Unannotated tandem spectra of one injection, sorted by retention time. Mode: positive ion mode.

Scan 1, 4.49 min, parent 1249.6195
Mass: 258.1441 317.1423 368.1541 426.2340 489.2644 499.2532 517.2600 554.3304 598.3193 616.3292 683.3676 812.4106 877.4402 1249.6144
int: 46 11 13 25 11 24 20 22 20 19 11 12 14 100

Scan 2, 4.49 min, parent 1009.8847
Mass: 129.1039 199.1445 204.0853 211.1420 226.1540 261.1564 469.2734 486.3049 487.3093 813.9335 965.8503 966.1934 1006.5126 1009.8858
int: 33 15 18 30 57 23 16 70 22 19 15 18 22 100

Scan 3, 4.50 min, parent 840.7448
Mass: 129.1049 131.0810 158.0949 159.0738 169.0942 201.1255 216.0956 240.1327 258.1429 426.2394 489.2658 683.3643 812.4138 813.4146
int: 17 24 17 46 41 22 43 29 100 26 16 23 24 18

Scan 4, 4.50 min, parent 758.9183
Mass: 129.1016 136.0750 171.1478 183.1472 199.1423 211.1435 226.1540 261.1539 282.1810 354.2496 486.3012 487.3058 730.3721 757.4026
int: 68 57 60 40 27 36 100 40 36 31 89 27 29 39

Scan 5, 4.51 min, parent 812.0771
Mass: 120.0797 175.1164 271.1494 277.1182 356.2385 360.1974 384.2362 473.2815 549.2521 549.7502 586.3666 587.3674 598.7851 715.4062
int: 41 34 55 36 32 100 69 78 86 60 66 35 32 72

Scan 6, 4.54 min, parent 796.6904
Mass: 120.0820 129.1028 141.1002 173.1272 183.1496 199.1423 201.1222 211.1436 244.0910 272.1604 282.1794 312.1906 642.4039 796.6883
int: 10 25 8 100 31 10 48 27 9 8 9 16 12 12

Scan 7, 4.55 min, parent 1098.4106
Mass: 101.0728 212.1008 226.1192 226.1550 240.0960 257.1199 353.1821 355.1571 445.2288 457.2042 670.3786 671.3835 798.4333 799.4399
int: 26 25 25 33 60 32 27 27 62 27 100 54 39 32

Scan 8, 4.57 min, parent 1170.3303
Mass: 252.1322 371.2082 399.2004 567.2957 650.3297 651.3093 652.3159 779.3674 804.4029 818.4215 819.4379 973.5000 1051.5072 1052.0085
int: 62 76 86 25 29 100 35 22 52 74 26 26 33 51

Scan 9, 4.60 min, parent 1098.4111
Mass: 211.1420 226.1193 226.1547 240.0975 257.1239 258.1080 353.1797 445.2308 457.2062 565.3282 670.3754 671.3824 781.4116 798.4359
int: 23 18 25 39 25 20 21 42 20 16 100 29 20 26

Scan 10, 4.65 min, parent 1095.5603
Mass: 185.1649 213.1580 412.1974 445.2264 511.2668 670.3777 840.9175 890.4540 890.9555 920.4675 921.4730 956.4805 1012.5143 1095.5536
int: 42 42 100 45 52 61 40 57 47 64 35 46 38 79

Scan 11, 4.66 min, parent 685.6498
Mass: 120.0791 129.1019 147.0775 169.1028 173.1278 174.1261 183.1455 201.1206 202.1222 211.1465 213.0825 230.1478 244.0925 294.1806
int: 15 59 19 15 100 14 14 57 15 24 16 19 14 14

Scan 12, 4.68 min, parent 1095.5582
Mass: 185.1646 213.1575 245.1298 279.1702 410.2089 412.1989 445.2264 511.2642 670.3702 890.4524 890.9614 920.4719 955.9717 1095.5601
int: 31 49 36 27 24 100 27 31 52 39 37 28 24 51

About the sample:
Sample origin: Mus musculus
Acquired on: impact
Material: caecum tissue
Health: colorectal cancer
Extract: methanol-water (1:1)
Method: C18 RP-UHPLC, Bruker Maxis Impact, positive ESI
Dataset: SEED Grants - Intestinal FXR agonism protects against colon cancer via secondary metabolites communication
